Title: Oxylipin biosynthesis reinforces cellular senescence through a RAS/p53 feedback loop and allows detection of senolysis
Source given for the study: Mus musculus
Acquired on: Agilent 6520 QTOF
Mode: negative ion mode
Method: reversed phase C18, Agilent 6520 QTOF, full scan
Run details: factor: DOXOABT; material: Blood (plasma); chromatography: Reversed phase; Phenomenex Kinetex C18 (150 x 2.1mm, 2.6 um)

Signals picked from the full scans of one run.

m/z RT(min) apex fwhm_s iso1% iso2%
239.059 11.83 4.3e3 12 - -
223.028 11.84 5.6e3 10 - -
199.076 11.98 4.4e3 10 - -
93.034 12.01 6.5e3 13 12 -
170.944 12.16 3.6e3 15 - -
197.963 12.36 4.1e3 12 - -
727.590 12.82 4.9e3 26 - -
489.326 12.82 4.8e3 15 - -
743.623 12.84 2.9e4 22 60 32
656.555 12.84 4.8e3 27 29 -
822.438 12.84 4.7e3 30 46 -
738.346 12.84 3.5e3 30 - -
447.134 12.87 4.5e3 10 20 -
1033.988 12.89 1.7e5 42 23 -
655.552 12.89 1.0e4 27 - -
794.408 12.89 9.6e3 27 43 14
766.377 12.89 7.3e3 30 40 -
746.626 12.89 3.5e3 18 - -
293.176 12.94 1.0e4 7 17 -
305.178 12.94 6.0e3 12 - -
330.979 12.94 4.8e3 13 - -
857.615 12.94 4.2e3 33 - -
394.975 12.94 3.8e3 10 - -
701.593 12.94 3.6e3 12 - -
221.154 12.95 5.2e3 16 19 -
407.171 12.99 5.3e3 21 - -
1035.992 13.04 7.2e3 6 - -
186.103 13.19 1.0e4 11 13 -
256.236 13.19 3.4e3 344 - -
298.943 13.24 1.9e4 25 6 6
313.145 13.24 7.5e3 15 18 -
200.119 13.49 4.2e3 16 - -
249.185 13.56 3.8e3 26 18 -
380.977 13.66 5.3e3 14 12 -
444.973 13.69 3.8e3 17 - -
220.148 13.88 4.1e3 13 - -
293.176 13.90 1.8e4 4 17 -
407.170 13.90 7.6e3 12 - -
221.154 13.91 9.1e3 7 16 -
236.105 13.91 8.9e3 6 - -
